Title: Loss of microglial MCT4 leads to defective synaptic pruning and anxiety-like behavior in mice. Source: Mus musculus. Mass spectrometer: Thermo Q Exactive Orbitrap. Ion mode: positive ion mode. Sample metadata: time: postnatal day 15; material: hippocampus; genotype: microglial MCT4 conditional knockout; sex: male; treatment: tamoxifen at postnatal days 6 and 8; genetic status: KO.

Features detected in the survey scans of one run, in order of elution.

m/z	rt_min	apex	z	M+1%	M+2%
100.051	1.05	4.5e4	-	-	-
116.524	1.05	3.8e4	-	-	-
132.066	1.05	3.1e4	-	-	-
262.165	1.06	7.9e4	-	-	-
101.509	1.06	3.7e4	-	-	-
113.960	1.07	1.2e5	-	-	-
133.975	1.07	7.1e4	-	-	-
248.901	1.07	5.8e4	-	-	-
106.029	1.07	4.6e4	-	-	-
138.055	1.07	3.2e4	-	-	-
93.016	1.07	3.0e4	-	-	-
110.023	1.07	2.1e5	-	-	-
126.987	1.07	1.7e5	-	-	-
120.966	1.07	5.6e4	-	-	-
162.968	1.07	5.3e4	-	-	-
169.123	1.07	5.2e4	-	-	-
197.993	1.07	4.1e4	-	-	-
113.969	1.07	3.6e4	-	-	-
182.996	1.07	3.4e4	-	-	-
106.992	1.07	3.3e4	-	-	-
141.965	1.07	3.1e4	-	-	-
97.040	1.07	3.0e4	-	-	-
111.538	1.08	5.2e4	-	-	-
181.084	1.08	3.8e4	-	-	-
143.959	1.08	3.2e4	-	-	-
264.990	1.09	3.8e4	-	-	-
100.033	1.09	2.0e5	-	-	-
245.945	1.09	5.0e4	-	-	-
132.531	1.09	4.1e4	-	-	-
158.973	1.09	3.9e4	-	-	-
285.893	1.09	2.7e4	-	-	-
147.990	1.11	3.7e4	-	-	-
608.088	1.11	3.6e4	-	-	-
183.138	1.11	3.2e4	-	-	-
91.524	1.11	9.9e4	-	-	-
144.066	1.11	4.2e4	-	-	-
172.019	1.12	5.4e4	-	-	-
97.534	1.12	3.7e4	-	-	-
77.001	1.13	4.2e4	-	-	-
98.016	1.13	1.0e5	-	-	-
111.023	1.13	1.0e5	-	-	-
131.977	1.13	8.2e4	-	-	-
98.517	1.13	6.4e4	-	-	-
182.996	1.13	4.0e4	-	-	-
119.025	1.13	3.9e4	-	-	-
98.961	1.13	3.5e4	-	-	-
225.996	1.13	3.2e4	-	-	-
194.118	1.14	4.1e5	-	-	-
192.540	1.14	6.6e4	-	-	-
103.054	1.14	6.5e4	-	-	-
119.014	1.14	5.4e4	-	-	-
149.060	1.14	4.5e4	-	-	-
201.029	1.14	4.0e4	-	-	-
72.009	1.14	3.8e4	-	-	-
213.979	1.14	3.3e4	-	-	-
148.019	1.14	4.6e5	-	-	-
102.533	1.14	3.0e5	-	-	-
144.043	1.14	7.9e4	-	-	-
83.536	1.14	7.1e4	-	-	-
119.037	1.14	6.6e4	-	-	-
118.065	1.14	5.5e4	-	-	-
164.067	1.14	4.8e4	-	-	-
275.935	1.14	4.6e4	-	-	-
181.015	1.14	4.6e4	-	-	-
167.977	1.14	4.5e4	-	-	-
122.097	1.14	4.2e4	-	-	-
173.001	1.14	3.9e4	-	-	-
144.957	1.14	3.7e4	-	-	-
189.477	1.14	3.3e4	-	-	-
132.066	1.14	3.0e4	-	-	-
88.509	1.15	4.2e5	-	-	-
68.993	1.15	3.9e5	-	-	-
130.492	1.15	5.5e4	-	-	-
214.518	1.15	5.1e4	-	-	-
132.048	1.15	5.0e4	-	-	-
247.965	1.15	3.8e4	-	-	-
143.959	1.15	3.8e4	-	-	-
237.955	1.15	3.6e4	-	-	-
67.996	1.16	3.8e4	-	-	-
162.998	1.16	9.8e4	-	-	-
102.037	1.17	2.6e5	-	-	-
110.017	1.17	2.6e5	-	-	-
102.038	1.17	1.4e5	-	-	-
110.027	1.17	6.5e4	-	-	-
155.001	1.17	6.3e4	-	-	-
127.050	1.17	5.3e4	-	-	-
211.132	1.17	4.4e4	-	-	-
124.087	1.17	4.1e4	-	-	-
138.495	1.18	3.7e5	-	-	-
199.030	1.18	2.0e5	-	-	-
113.960	1.18	1.7e5	-	-	-
252.944	1.18	8.3e4	-	-	-
260.011	1.18	7.1e4	-	-	-
277.965	1.18	5.7e4	-	-	-
245.945	1.18	5.5e4	-	-	-
150.996	1.18	4.8e4	-	-	-
139.999	1.18	4.3e4	-	-	-
150.128	1.18	3.9e4	-	-	-
168.963	1.18	3.8e4	-	-	-
138.055	1.18	3.5e4	-	-	-
138.991	1.18	3.4e4	-	-	-
269.284	1.18	3.0e4	-	-	-
130.008	1.18	7.3e5	-	-	-
116.002	1.18	6.1e5	-	-	-
104.030	1.18	5.0e5	-	-	-
171.035	1.18	3.0e5	-	-	-
82.022	1.18	2.7e5	-	-	-
208.039	1.18	2.5e5	-	-	-
130.509	1.18	2.5e5	-	-	-
110.016	1.18	2.4e5	-	-	-
312.943	1.18	2.0e5	-	-	-
130.534	1.18	1.5e5	-	-	-
185.024	1.18	1.1e5	-	-	-
180.044	1.18	1.1e5	-	-	-
89.008	1.18	1.0e5	-	-	-
182.977	1.18	1.0e5	-	-	-
255.944	1.18	9.8e4	-	-	-
235.960	1.18	9.0e4	-	-	-
217.105	1.18	7.6e4	-	-	-
226.951	1.18	7.1e4	-	-	-
140.068	1.18	6.6e4	-	-	-
190.993	1.18	6.5e4	-	-	-
219.988	1.18	6.0e4	-	-	-
94.547	1.18	5.9e4	-	-	-
111.538	1.18	5.7e4	-	-	-
200.985	1.18	5.6e4	-	-	-
143.981	1.18	4.9e4	-	-	-
275.960	1.18	4.9e4	-	-	-
82.519	1.18	4.7e4	-	-	-
332.933	1.18	4.3e4	-	-	-
131.979	1.18	4.1e4	-	-	-
103.532	1.18	4.0e4	-	-	-
166.991	1.18	3.9e4	-	-	-
90.009	1.19	3.2e5	-	-	-
367.150	1.19	2.1e5	1	25	-
154.984	1.19	1.8e5	-	-	-
116.962	1.19	1.4e5	-	-	-
163.491	1.19	1.1e5	-	-	-
213.983	1.19	9.5e4	-	-	-
113.036	1.19	6.9e4	-	-	-
154.999	1.19	6.6e4	-	-	-
112.520	1.19	6.5e4	-	-	-
195.122	1.19	6.0e4	-	-	-
116.524	1.19	5.9e4	-	-	-
137.096	1.19	4.5e4	-	-	-
222.012	1.19	4.4e4	-	-	-
118.032	1.19	4.4e4	-	-	-
164.136	1.19	4.2e4	-	-	-
100.112	1.19	4.1e4	-	-	-
89.060	1.19	4.1e4	-	-	-
285.893	1.19	3.9e4	-	-	-
326.920	1.19	3.1e4	-	-	-
83.517	1.19	9.2e4	-	-	-
104.532	1.19	6.9e4	-	-	-
82.019	1.19	6.5e4	-	-	-
131.969	1.19	3.4e4	-	-	-
168.010	1.19	3.3e4	-	-	-
110.024	1.20	2.6e5	-	-	-
123.049	1.20	2.1e5	-	-	-
154.984	1.20	1.9e5	-	-	-
103.032	1.20	1.5e5	-	-	-
145.035	1.20	6.4e4	-	-	-
174.999	1.20	6.2e4	-	-	-
339.904	1.20	6.0e4	-	-	-
182.974	1.20	4.6e4	-	-	-
153.011	1.20	4.1e4	-	-	-
110.009	1.20	3.4e4	-	-	-
128.951	1.21	7.8e5	-	-	-
171.993	1.21	4.7e5	-	-	-
247.943	1.21	1.0e5	-	-	-
154.486	1.21	8.8e4	-	-	-
180.471	1.21	7.8e4	-	-	-
137.000	1.21	6.2e4	-	-	-
157.123	1.21	3.3e4	-	-	-
199.988	1.21	6.5e5	-	-	-
196.017	1.21	5.7e5	-	-	-
126.972	1.21	2.5e5	-	-	-
207.985	1.21	1.9e5	-	-	-
154.985	1.21	1.6e5	-	-	-
198.001	1.21	1.5e5	-	-	-
261.917	1.21	1.1e5	-	-	-
152.947	1.21	8.5e4	-	-	-
155.013	1.21	7.7e4	-	-	-
125.038	1.21	6.0e4	-	-	-
231.084	1.21	5.8e4	-	-	-
183.982	1.21	5.3e4	-	-	-
179.991	1.21	5.1e4	-	-	-
355.876	1.21	5.0e4	-	-	-
201.991	1.21	4.7e4	-	-	-
131.011	1.21	4.4e4	-	-	-
296.971	1.21	4.2e4	-	-	-
331.915	1.21	4.0e4	-	-	-
181.084	1.21	3.9e4	-	-	-
339.860	1.21	3.7e4	-	-	-
194.022	1.21	3.7e4	-	-	-
155.070	1.21	3.5e4	-	-	-
209.974	1.21	3.3e4	-	-	-
90.977	1.22	2.8e5	-	-	-
193.974	1.22	1.4e5	-	-	-
188.458	1.22	8.5e4	-	-	-
220.891	1.22	5.2e4	-	-	-
124.544	1.22	4.8e4	-	-	-
141.965	1.22	4.1e4	-	-	-
173.117	1.22	3.5e4	-	-	-
141.994	1.22	3.3e4	-	-	-
146.962	1.22	8.5e4	-	-	-
170.961	1.22	3.6e4	-	-	-
72.009	1.22	3.5e4	-	-	-
157.029	1.23	4.6e4	-	-	-
124.041	1.23	3.3e4	-	-	-
111.023	1.25	8.3e4	-	-	-
127.972	1.25	3.2e4	-	-	-
332.933	1.25	2.9e4	-	-	-
102.030	1.26	1.2e5	-	-	-
253.008	1.26	3.3e4	-	-	-
141.953	1.26	5.7e4	-	-	-
138.991	1.26	3.8e4	-	-	-
168.963	1.26	3.5e4	-	-	-
139.497	1.26	3.4e4	-	-	-
142.978	1.27	6.0e4	-	-	-
108.518	1.27	5.7e4	-	-	-
169.998	1.27	3.8e4	-	-	-
70.065	1.27	3.3e4	-	-	-
139.112	1.27	2.8e4	-	-	-
88.023	1.27	6.7e5	-	-	-
137.023	1.27	2.7e4	-	-	-
85.076	1.28	1.2e5	-	-	-
112.520	1.28	6.9e4	-	-	-
115.029	1.28	4.9e4	-	-	-
115.979	1.28	4.6e4	-	-	-
131.082	1.28	4.5e4	-	-	-
225.996	1.28	4.0e4	-	-	-
250.147	1.28	3.4e4	-	-	-
182.978	1.28	9.6e4	-	-	-
164.930	1.28	7.5e4	-	-	-
147.990	1.28	5.2e4	-	-	-
87.092	1.28	4.9e4	-	-	-
227.201	1.28	4.3e4	-	-	-
143.959	1.28	3.7e4	-	-	-
245.945	1.28	3.6e4	-	-	-
180.160	1.28	3.3e4	-	-	-
124.087	1.28	3.2e4	-	-	-
183.138	1.28	3.1e4	-	-	-
184.961	1.28	3.1e4	-	-	-
87.055	1.28	2.8e4	-	-	-
211.169	1.28	2.7e4	-	-	-
100.513	1.28	2.5e4	-	-	-
181.123	1.29	3.8e4	-	-	-
150.014	1.29	3.3e4	-	-	-
143.981	1.29	3.2e4	-	-	-
98.509	1.30	1.4e5	-	-	-
88.953	1.30	3.1e4	-	-	-
112.520	1.30	4.9e4	-	-	-
275.936	1.30	3.6e4	-	-	-
326.920	1.30	3.5e4	-	-	-
138.055	1.30	3.3e4	-	-	-
213.185	1.30	3.0e4	-	-	-
271.001	1.31	3.2e4	-	-	-
111.023	1.32	6.1e4	-	-	-
131.979	1.32	4.1e4	-	-	-
152.057	1.32	4.0e4	-	-	-
195.138	1.32	3.9e4	-	-	-
106.992	1.32	3.7e4	-	-	-
112.956	1.32	3.5e4	-	-	-
261.037	1.32	3.3e4	-	-	-
109.065	1.32	3.2e4	-	-	-
307.083	1.32	1.3e5	-	-	-
81.014	1.32	7.2e4	-	-	-
118.968	1.32	7.1e4	-	-	-
151.938	1.32	4.6e4	-	-	-
93.015	1.32	4.4e4	-	-	-
137.096	1.32	4.2e4	-	-	-
222.012	1.32	4.1e4	-	-	-
184.961	1.32	3.4e4	-	-	-
151.983	1.32	3.2e4	-	-	-
153.033	1.32	3.1e4	-	-	-
72.009	1.33	3.1e4	-	-	-
349.073	1.33	3.1e4	-	-	-
227.128	1.33	2.7e4	-	-	-
197.154	1.33	2.8e4	-	-	-
118.943	1.34	9.9e4	-	-	-
133.975	1.34	7.8e4	-	-	-
141.953	1.34	4.9e4	-	-	-
118.032	1.34	4.2e4	-	-	-
97.534	1.34	3.0e4	-	-	-
99.015	1.34	3.0e4	-	-	-
176.014	1.35	2.8e5	-	-	-
107.529	1.35	7.0e4	-	-	-
214.518	1.35	5.5e4	-	-	-
101.509	1.35	5.1e4	-	-	-
158.036	1.35	4.5e4	-	-	-
120.015	1.35	4.4e4	-	-	-
307.585	1.35	4.3e4	-	-	-
211.132	1.35	4.0e4	-	-	-
121.101	1.35	3.5e4	-	-	-
157.123	1.35	3.0e4	-	-	-
226.016	1.35	2.6e4	-	-	-
100.014	1.35	5.4e4	-	-	-
110.017	1.36	1.2e5	-	-	-
104.523	1.36	1.1e5	-	-	-
125.003	1.36	4.1e4	-	-	-
155.071	1.36	3.9e4	-	-	-
100.033	1.36	2.0e5	-	-	-
180.160	1.36	3.5e4	-	-	-
182.978	1.37	1.0e5	-	-	-
133.975	1.37	9.0e4	-	-	-
131.970	1.37	5.0e4	-	-	-
190.979	1.37	3.3e4	-	-	-
129.959	1.37	3.2e4	-	-	-
199.076	1.37	3.1e4	-	-	-
73.065	1.37	1.6e5	-	-	-
161.970	1.37	5.3e4	-	-	-
86.007	1.37	3.8e4	-	-	-
89.002	1.37	3.4e4	-	-	-
98.961	1.37	3.3e4	-	-	-
79.520	1.38	1.4e5	-	-	-
98.517	1.38	3.7e4	-	-	-
222.012	1.38	3.0e4	-	-	-
106.963	1.38	3.0e4	-	-	-
87.004	1.39	4.3e5	-	-	-
154.942	1.39	5.5e4	-	-	-
88.525	1.39	4.3e4	-	-	-
90.948	1.39	2.8e5	-	-	-
108.958	1.39	2.0e5	-	-	-
140.962	1.39	8.9e4	-	-	-
136.953	1.39	5.1e4	-	-	-
91.528	1.40	4.2e4	-	-	-
128.020	1.40	6.8e4	-	-	-
269.284	1.40	5.4e4	-	-	-
189.477	1.40	4.2e4	-	-	-
77.043	1.40	4.0e4	-	-	-
223.523	1.40	3.9e4	-	-	-
211.132	1.40	3.7e4	-	-	-
102.970	1.41	3.6e5	-	-	-
75.055	1.41	2.6e5	-	-	-
82.022	1.41	2.4e5	-	-	-
157.974	1.41	2.1e5	-	-	-
142.959	1.41	1.4e5	-	-	-
99.044	1.41	1.2e5	-	-	-
116.972	1.41	8.8e4	-	-	-
248.901	1.41	8.1e4	-	-	-
99.055	1.41	8.0e4	-	-	-
162.008	1.41	7.8e4	-	-	-
134.973	1.41	7.7e4	-	-	-
289.927	1.41	7.5e4	-	-	-
111.023	1.41	6.8e4	-	-	-
72.009	1.41	4.4e4	-	-	-
173.117	1.41	4.2e4	-	-	-
136.076	1.41	4.0e4	-	-	-
94.521	1.41	3.8e4	-	-	-
417.847	1.41	3.3e4	-	-	-
225.996	1.41	3.3e4	-	-	-
173.079	1.41	3.2e4	-	-	-
327.080	1.41	3.1e4	-	-	-
183.138	1.41	2.7e4	-	-	-
129.979	1.41	4.4e5	-	-	-
271.916	1.41	4.1e5	-	-	-
84.960	1.41	3.1e5	-	-	-
100.510	1.41	2.9e5	-	-	-
366.865	1.41	6.2e4	-	-	-
158.972	1.41	5.7e4	-	-	-
135.970	1.41	5.2e4	-	-	-
254.949	1.41	5.1e4	-	-	-
112.520	1.41	5.1e4	-	-	-
339.860	1.41	4.9e4	-	-	-
180.160	1.41	4.6e4	-	-	-
182.962	1.41	4.4e4	-	-	-
195.138	1.41	4.1e4	-	-	-
170.958	1.41	3.7e4	-	-	-
245.945	1.41	3.5e4	-	-	-
282.905	1.41	3.4e4	-	-	-
131.082	1.41	3.3e4	-	-	-
72.045	1.41	3.2e4	-	-	-
127.972	1.41	2.9e4	-	-	-
150.996	1.41	2.7e4	-	-	-
139.963	1.42	3.6e5	-	-	-
236.907	1.42	1.6e5	-	-	-
154.984	1.42	1.3e5	-	-	-
168.963	1.42	4.0e4	-	-	-
220.891	1.42	3.9e4	-	-	-
232.928	1.42	3.5e4	-	-	-
120.981	1.42	2.4e5	-	-	-
154.984	1.42	1.6e5	-	-	-
182.977	1.42	1.0e5	-	-	-
288.921	1.42	7.5e4	-	-	-
168.919	1.42	6.8e4	-	-	-
100.024	1.42	5.4e4	-	-	-
322.077	1.42	4.7e4	-	-	-
153.033	1.42	4.1e4	-	-	-
165.983	1.42	4.0e4	-	-	-
133.927	1.42	3.4e4	-	-	-
382.837	1.42	2.8e4	-	-	-
177.980	1.43	5.5e4	-	-	-
160.970	1.44	8.1e4	-	-	-
86.006	1.44	2.9e4	-	-	-
105.520	1.44	7.7e4	-	-	-
111.023	1.45	7.2e4	-	-	-
323.888	1.45	6.6e4	-	-	-
131.979	1.45	4.8e4	-	-	-
169.006	1.45	4.0e4	-	-	-
